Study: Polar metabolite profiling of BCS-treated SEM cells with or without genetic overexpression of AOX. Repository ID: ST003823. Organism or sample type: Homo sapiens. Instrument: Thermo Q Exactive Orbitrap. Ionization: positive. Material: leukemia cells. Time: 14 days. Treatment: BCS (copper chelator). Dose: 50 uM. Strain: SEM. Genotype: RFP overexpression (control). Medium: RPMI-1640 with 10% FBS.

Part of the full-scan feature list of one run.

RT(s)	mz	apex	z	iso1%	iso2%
293	778.963	6.9e4	-	-	-
293	279.092	6.6e4	-	-	-
293	229.154	4.7e4	-	-	-
293	133.086	4.2e4	-	-	-
293	354.246	3.9e4	-	-	-
294	184.006	2.4e5	-	-	-
294	165.995	9.3e4	-	-	-
294	413.910	4.7e4	-	-	-
294	215.138	4.4e4	-	-	-
294	191.027	4.4e4	-	-	-
296	83.060	1.7e5	-	-	-
296	368.262	4.0e4	-	-	-
297	108.044	6.3e4	-	-	-
299	186.076	6.6e4	-	-	-
299	253.179	5.7e4	-	-	-
299	90.547	4.6e4	-	-	-
299	291.252	4.2e4	-	-	-
300	103.054	8.1e4	-	-	-
300	217.139	8.0e4	-	-	-
300	406.013	6.2e4	-	-	-
300	127.075	5.1e4	-	-	-
300	90.218	4.6e4	-	-	-
300	328.009	4.5e4	-	-	-
300	212.100	4.5e4	-	-	-
300	405.298	4.0e4	-	-	-
300	123.117	3.8e4	-	-	-
300	337.012	3.8e4	-	-	-
302	231.097	4.2e5	-	-	-
302	544.032	3.5e5	1	29	-
302	350.001	2.8e5	-	-	-
302	813.969	2.6e5	-	-	-
302	103.500	2.0e5	-	-	-
302	176.104	1.6e5	-	-	-
302	174.106	6.9e4	-	-	-
302	169.018	6.3e4	-	-	-
302	270.102	5.0e4	-	-	-
302	177.054	4.4e4	-	-	-
303	157.169	1.6e5	-	-	-
303	122.005	8.4e4	-	-	-
303	332.998	8.4e4	-	-	-
303	159.112	5.6e4	-	-	-
303	183.076	5.5e4	-	-	-
303	269.076	5.2e4	-	-	-
303	367.987	4.2e4	-	-	-
303	397.979	4.0e4	-	-	-
305	111.081	3.7e5	-	-	-
305	158.089	2.4e5	-	-	-
305	572.081	1.9e5	-	-	-
305	169.084	1.2e5	-	-	-
305	178.117	1.2e5	-	-	-
305	131.049	9.2e4	-	-	-
305	77.038	4.7e4	-	-	-
306	418.007	2.4e5	-	-	-
306	118.065	1.2e5	-	-	-
306	186.095	1.0e5	-	-	-
306	562.054	1.0e5	-	-	-
306	380.983	7.9e4	-	-	-
306	124.063	7.0e4	-	-	-
306	98.077	6.8e4	-	-	-
306	870.938	6.6e4	-	-	-
306	141.065	4.9e4	-	-	-
306	351.998	4.3e4	-	-	-
306	157.086	4.1e4	-	-	-
306	147.091	3.8e4	-	-	-
308	140.079	2.3e5	-	-	-
308	326.252	4.7e4	-	-	-
308	213.112	4.1e4	-	-	-
308	168.065	4.1e4	-	-	-
308	270.278	3.9e4	-	-	-
308	275.164	3.7e4	-	-	-
309	199.116	1.1e5	-	-	-
309	152.107	6.1e4	-	-	-
309	184.096	5.1e4	-	-	-
309	261.242	4.9e4	-	-	-
309	116.070	4.7e4	-	-	-
309	413.926	4.7e4	-	-	-
309	156.102	3.8e4	-	-	-
311	202.071	1.8e5	-	-	-
311	201.087	1.5e5	-	-	-
311	125.096	5.3e4	-	-	-
311	232.100	4.3e4	-	-	-
311	212.089	4.1e4	-	-	-
311	213.148	4.0e4	-	-	-
312	320.998	9.3e4	-	-	-
312	584.019	9.0e4	-	-	-
312	152.128	6.1e4	-	-	-
312	144.174	5.1e4	-	-	-
312	187.096	4.7e4	-	-	-
312	142.122	3.9e4	-	-	-
313	202.016	5.0e4	-	-	-
313	403.003	4.7e4	-	-	-
313	198.185	4.3e4	-	-	-
313	148.057	4.1e4	-	-	-
315	413.786	1.6e5	-	-	-
316	442.035	1.6e5	-	-	-
316	413.950	1.5e5	-	-	-
316	814.966	8.1e4	-	-	-
316	157.060	6.2e4	-	-	-
316	397.979	5.6e4	-	-	-
316	120.102	4.7e4	-	-	-
